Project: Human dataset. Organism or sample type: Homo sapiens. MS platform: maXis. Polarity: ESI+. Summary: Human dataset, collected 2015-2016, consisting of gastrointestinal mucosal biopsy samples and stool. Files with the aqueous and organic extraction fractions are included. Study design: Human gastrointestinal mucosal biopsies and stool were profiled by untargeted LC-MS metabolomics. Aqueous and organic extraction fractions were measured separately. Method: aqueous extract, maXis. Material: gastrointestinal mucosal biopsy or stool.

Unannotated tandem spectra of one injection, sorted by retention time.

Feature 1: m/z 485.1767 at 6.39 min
[102.042, 80]
[117.062, 15]
[124.049, 47]
[133.052, 100]
[137.998, 20]
[138.999, 23]
[146.057, 40]
[177.068, 73]
[196.036, 29]
[277.028, 16]

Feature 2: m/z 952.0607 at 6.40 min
[102.039, 29]
[124.046, 30]
[133.049, 100]
[146.052, 29]
[155.055, 17]
[168.059, 11]
[175.046, 11]
[177.062, 65]
[199.069, 10]
[221.076, 16]

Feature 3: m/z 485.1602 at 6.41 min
[102.039, 68]
[115.044, 10]
[117.057, 11]
[124.045, 38]
[133.048, 100]
[134.050, 11]
[146.053, 17]
[155.058, 10]
[168.059, 12]
[177.062, 43]

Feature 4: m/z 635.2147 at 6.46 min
[102.039, 83]
[110.040, 19]
[117.059, 20]
[124.046, 56]
[133.049, 100]
[146.052, 25]
[155.056, 35]
[166.045, 26]
[175.050, 14]
[177.063, 62]

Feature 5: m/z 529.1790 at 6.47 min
[102.039, 54]
[124.046, 57]
[133.049, 100]
[138.993, 22]
[146.053, 38]
[155.056, 20]
[168.060, 21]
[174.025, 28]
[177.063, 57]
[221.079, 23]

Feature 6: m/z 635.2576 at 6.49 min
[102.046, 46]
[110.048, 22]
[124.055, 26]
[133.058, 100]
[136.046, 16]
[144.048, 43]
[146.061, 45]
[159.063, 17]
[177.076, 65]
[221.093, 21]

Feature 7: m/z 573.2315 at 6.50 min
[102.046, 68]
[124.055, 47]
[133.058, 100]
[138.004, 31]
[146.062, 24]
[151.030, 19]
[155.066, 27]
[168.075, 22]
[177.075, 73]
[221.090, 21]

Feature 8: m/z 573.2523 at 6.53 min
[102.050, 52]
[124.060, 53]
[133.063, 100]
[144.053, 31]
[146.069, 27]
[160.019, 33]
[166.061, 34]
[174.042, 28]
[177.083, 57]
[393.145, 28]

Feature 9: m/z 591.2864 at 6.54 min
[102.055, 98]
[124.066, 45]
[131.054, 26]
[133.069, 100]
[139.013, 24]
[144.058, 44]
[152.039, 26]
[155.078, 29]
[166.068, 33]
[177.090, 84]

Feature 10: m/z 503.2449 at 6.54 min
[102.054, 33]
[124.064, 54]
[133.069, 100]
[137.046, 32]
[146.076, 26]
[147.020, 26]
[155.081, 28]
[174.053, 62]
[177.091, 61]
[251.048, 28]

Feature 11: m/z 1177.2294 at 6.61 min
[120.073, 90]
[129.094, 100]
[136.067, 31]
[284.108, 35]
[823.461, 30]
[823.967, 36]
[889.485, 33]
[1047.041, 34]
[1047.545, 54]
[1048.038, 43]

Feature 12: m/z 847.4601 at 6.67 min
[110.070, 54]
[120.080, 47]
[129.100, 100]
[130.063, 41]
[136.074, 65]
[159.089, 71]
[183.147, 28]
[812.426, 22]
[812.760, 33]
[813.096, 22]

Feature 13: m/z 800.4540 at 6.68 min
[110.070, 59]
[120.079, 45]
[129.100, 100]
[130.064, 25]
[132.079, 15]
[136.073, 43]
[159.090, 58]
[183.147, 22]
[185.090, 15]
[211.141, 14]

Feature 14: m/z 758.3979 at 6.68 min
[110.070, 82]
[120.079, 54]
[129.100, 100]
[130.063, 21]
[136.074, 60]
[157.095, 17]
[159.089, 56]
[173.127, 20]
[185.161, 29]
[209.099, 22]

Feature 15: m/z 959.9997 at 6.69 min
[110.069, 29]
[120.079, 45]
[129.101, 100]
[130.064, 30]
[136.073, 53]
[159.090, 59]
[312.153, 29]
[500.229, 30]
[812.423, 30]
[812.761, 32]

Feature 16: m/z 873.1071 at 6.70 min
[110.065, 51]
[120.074, 37]
[129.095, 100]
[130.058, 36]
[136.068, 50]
[159.082, 67]
[183.139, 31]
[185.081, 23]
[812.389, 24]
[812.723, 27]

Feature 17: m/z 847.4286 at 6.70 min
[110.065, 58]
[120.074, 36]
[129.094, 100]
[130.057, 34]
[136.068, 61]
[159.082, 58]
[183.138, 30]
[185.081, 28]
[812.392, 24]
[812.726, 22]

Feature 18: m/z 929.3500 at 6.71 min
[110.064, 61]
[120.073, 62]
[129.095, 100]
[130.057, 39]
[136.067, 85]
[159.083, 99]
[183.137, 33]
[213.075, 42]
[500.206, 38]
[812.729, 41]

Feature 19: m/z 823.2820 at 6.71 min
[110.065, 48]
[120.073, 57]
[129.094, 100]
[130.057, 33]
[136.068, 57]
[159.081, 49]
[183.138, 22]
[312.136, 20]
[812.385, 26]
[812.723, 21]

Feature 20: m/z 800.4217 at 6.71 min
[110.064, 98]
[120.073, 75]
[129.095, 100]
[136.068, 56]
[159.081, 37]
[169.087, 23]
[185.154, 33]
[209.090, 24]
[212.090, 25]
[654.322, 22]

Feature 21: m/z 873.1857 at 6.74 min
[110.069, 49]
[120.079, 25]
[129.100, 100]
[130.062, 21]
[136.073, 56]
[159.089, 46]
[185.089, 23]
[282.109, 20]
[812.763, 20]
[813.088, 20]

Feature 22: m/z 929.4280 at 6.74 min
[110.069, 40]
[120.079, 31]
[129.100, 88]
[130.063, 38]
[136.074, 59]
[159.088, 100]
[183.146, 47]
[213.084, 36]
[812.759, 35]
[813.095, 41]

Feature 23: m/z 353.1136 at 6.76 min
[121.003, 9]
[130.009, 14]
[149.022, 18]
[167.996, 21]
[177.001, 24]
[186.006, 42]
[195.012, 100]
[204.017, 41]
[209.027, 13]
[223.044, 11]

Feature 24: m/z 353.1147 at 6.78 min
[102.994, 11]
[130.010, 12]
[149.023, 24]
[167.996, 20]
[177.002, 27]
[186.007, 43]
[195.012, 100]
[204.018, 54]
[209.028, 10]
[223.043, 17]

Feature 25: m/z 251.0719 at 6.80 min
[111.997, 13]
[115.959, 16]
[115.992, 13]
[149.022, 100]
[152.979, 14]
[158.996, 13]
[177.001, 21]
[186.004, 22]
[193.991, 14]
[195.007, 60]

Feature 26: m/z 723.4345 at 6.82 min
[110.070, 100]
[120.079, 91]
[129.101, 78]
[136.075, 84]
[156.076, 27]
[159.090, 29]
[185.091, 23]
[213.085, 25]
[237.132, 49]
[284.125, 26]

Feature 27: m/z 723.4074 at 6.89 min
[110.067, 69]
[120.076, 100]
[129.097, 95]
[136.070, 73]
[159.085, 27]
[166.052, 27]
[209.096, 35]
[213.078, 26]
[237.123, 52]
[350.205, 23]

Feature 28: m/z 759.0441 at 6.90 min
[110.066, 77]
[120.076, 50]
[129.096, 100]
[136.069, 82]
[159.085, 24]
[209.094, 28]
[213.077, 33]
[220.099, 21]
[237.124, 38]
[284.115, 26]

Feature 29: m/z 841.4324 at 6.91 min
[110.069, 53]
[120.078, 61]
[129.098, 100]
[136.073, 59]
[159.087, 41]
[185.159, 29]
[186.121, 27]
[209.097, 23]
[237.128, 30]
[284.122, 25]

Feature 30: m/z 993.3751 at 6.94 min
[110.069, 66]
[120.079, 62]
[129.101, 100]
[136.075, 86]
[159.090, 38]
[171.112, 40]
[190.080, 63]
[195.113, 36]
[200.140, 31]
[235.104, 32]

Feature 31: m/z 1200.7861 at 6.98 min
[120.079, 46]
[129.101, 31]
[216.094, 21]
[227.101, 27]
[229.080, 32]
[244.092, 100]
[246.105, 40]
[357.137, 74]
[357.173, 31]
[470.224, 29]

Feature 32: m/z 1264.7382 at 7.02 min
[120.078, 73]
[129.101, 100]
[136.074, 99]
[141.101, 47]
[169.097, 40]
[185.125, 42]
[191.118, 44]
[244.088, 41]
[275.167, 41]
[284.123, 72]

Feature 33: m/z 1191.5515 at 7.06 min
[120.079, 51]
[136.074, 31]
[227.100, 25]
[229.082, 31]
[244.091, 100]
[246.106, 39]
[357.137, 75]
[357.174, 36]
[358.141, 25]
[470.223, 37]

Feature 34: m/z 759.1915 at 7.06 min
[110.070, 22]
[120.080, 69]
[129.101, 100]
[130.064, 26]
[132.079, 20]
[136.075, 43]
[159.090, 68]
[185.126, 18]
[209.100, 18]
[213.086, 22]

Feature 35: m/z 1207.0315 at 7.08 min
[102.052, 21]
[120.079, 98]
[129.100, 100]
[159.091, 26]
[169.130, 21]
[186.085, 27]
[197.127, 21]
[284.120, 21]
[460.238, 28]
[894.489, 22]

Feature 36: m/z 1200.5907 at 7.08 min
[110.068, 32]
[120.078, 100]
[129.099, 72]
[136.074, 96]
[201.119, 33]
[244.089, 36]
[245.076, 33]
[284.121, 40]
[357.137, 36]
[470.213, 41]

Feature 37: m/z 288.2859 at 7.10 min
[106.086, 38]
[108.100, 14]
[111.080, 16]
[128.948, 12]
[131.088, 14]
[156.885, 12]
[189.860, 13]
[194.986, 13]
[229.081, 13]
[288.284, 100]

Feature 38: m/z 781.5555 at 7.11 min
[110.069, 25]
[120.079, 98]
[129.100, 100]
[132.077, 18]
[136.073, 44]
[159.090, 72]
[173.126, 23]
[197.123, 19]
[200.098, 22]
[213.087, 20]

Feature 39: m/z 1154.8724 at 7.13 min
[120.079, 76]
[129.101, 90]
[130.064, 49]
[136.073, 66]
[138.055, 56]
[159.092, 100]
[169.095, 56]
[204.085, 46]
[227.101, 50]
[284.124, 42]

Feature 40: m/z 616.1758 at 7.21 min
[133.087, 5]
[177.111, 8]
[498.149, 7]
[544.151, 6]
[555.168, 5]
[557.160, 43]
[558.164, 22]
[559.162, 6]
[614.185, 13]
[616.175, 100]

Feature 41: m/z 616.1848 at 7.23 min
[498.156, 3]
[499.160, 1]
[543.155, 1]
[555.171, 2]
[556.178, 1]
[557.172, 38]
[558.173, 12]
[559.174, 2]
[614.190, 6]
[616.185, 100]

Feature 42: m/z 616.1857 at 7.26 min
[498.157, 3]
[555.176, 3]
[556.178, 1]
[557.171, 40]
[558.174, 14]
[559.175, 4]
[614.189, 6]
[616.186, 100]

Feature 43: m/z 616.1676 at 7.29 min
[498.142, 3]
[555.158, 3]
[557.155, 45]
[558.157, 14]
[559.160, 3]
[614.171, 6]
[616.168, 100]

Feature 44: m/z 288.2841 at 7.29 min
[106.084, 29]
[180.073, 5]
[182.091, 8]
[184.099, 4]
[208.889, 5]
[211.896, 4]
[225.884, 5]
[227.102, 4]
[270.269, 6]
[288.284, 100]

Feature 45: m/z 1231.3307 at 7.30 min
[120.079, 7]
[498.138, 7]
[571.169, 25]
[572.175, 9]
[613.161, 7]
[615.160, 100]
[616.163, 66]
[617.166, 18]
[1229.328, 7]
[1231.328, 39]

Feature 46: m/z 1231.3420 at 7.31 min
[204.085, 7]
[498.146, 7]
[571.174, 30]
[572.177, 16]
[597.157, 7]
[613.171, 7]
[615.164, 100]
[616.170, 69]
[617.173, 17]
[1231.342, 33]

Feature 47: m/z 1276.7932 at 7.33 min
[120.079, 10]
[136.075, 12]
[204.131, 14]
[571.174, 27]
[615.164, 100]
[616.170, 62]
[617.174, 23]
[1231.342, 39]
[1232.346, 41]
[1233.348, 16]

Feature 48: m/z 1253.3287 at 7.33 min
[129.100, 30]
[136.074, 25]
[326.166, 23]
[571.172, 23]
[615.165, 81]
[616.170, 100]
[617.174, 58]
[1231.343, 28]
[1232.342, 32]
[1233.345, 23]

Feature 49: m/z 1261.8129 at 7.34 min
[204.135, 74]
[314.118, 62]
[326.172, 100]
[454.232, 66]
[525.270, 47]
[616.181, 51]
[741.331, 46]
[794.412, 81]
[907.497, 66]
[1020.580, 40]

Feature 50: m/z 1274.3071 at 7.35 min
[136.076, 27]
[204.136, 33]
[326.172, 22]
[454.232, 26]
[525.272, 22]
[571.182, 22]
[615.174, 100]
[616.180, 74]
[907.499, 22]
[1231.366, 42]

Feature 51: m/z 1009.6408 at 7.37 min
[120.080, 95]
[129.102, 51]
[136.075, 100]
[183.148, 46]
[204.133, 59]
[244.091, 51]
[315.128, 56]
[326.170, 70]
[794.402, 69]
[907.485, 45]

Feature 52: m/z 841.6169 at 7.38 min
[120.080, 86]
[129.101, 79]
[136.074, 100]
[242.148, 30]
[244.091, 49]
[315.129, 36]
[326.169, 38]
[616.175, 60]
[617.179, 44]
[794.404, 29]

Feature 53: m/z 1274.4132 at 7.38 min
[120.080, 37]
[129.101, 50]
[204.133, 47]
[326.169, 61]
[615.168, 100]
[616.172, 91]
[631.341, 37]
[794.400, 46]
[1231.350, 79]
[1232.346, 41]

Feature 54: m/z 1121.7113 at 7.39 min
[120.080, 56]
[129.101, 43]
[136.075, 54]
[183.149, 48]
[244.092, 42]
[314.116, 45]
[315.127, 57]
[326.170, 100]
[794.402, 69]
[907.488, 47]

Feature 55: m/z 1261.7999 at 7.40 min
[204.133, 56]
[314.116, 48]
[315.127, 37]
[326.169, 100]
[454.228, 47]
[741.322, 55]
[794.403, 74]
[907.488, 60]
[1020.573, 53]
[1091.610, 40]

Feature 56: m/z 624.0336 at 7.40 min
[475.992, 3]
[477.988, 6]
[540.006, 13]
[558.016, 4]
[622.029, 100]
[624.032, 3]

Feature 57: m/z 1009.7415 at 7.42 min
[120.080, 100]
[129.101, 44]
[136.075, 96]
[183.149, 41]
[204.133, 45]
[244.091, 60]
[315.128, 58]
[326.170, 89]
[794.403, 62]
[907.487, 36]

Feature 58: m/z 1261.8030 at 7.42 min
[129.102, 46]
[204.133, 64]
[314.115, 72]
[315.126, 62]
[326.170, 100]
[454.229, 57]
[631.339, 50]
[741.323, 48]
[794.403, 66]
[907.489, 73]

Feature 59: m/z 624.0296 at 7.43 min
[393.968, 4]
[475.992, 4]
[477.988, 6]
[540.006, 12]
[558.015, 5]
[622.030, 100]

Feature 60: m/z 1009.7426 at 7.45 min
[120.080, 100]
[129.101, 61]
[136.075, 89]
[183.149, 51]
[204.133, 64]
[244.091, 60]
[315.128, 80]
[326.170, 83]
[794.405, 82]
[907.487, 45]
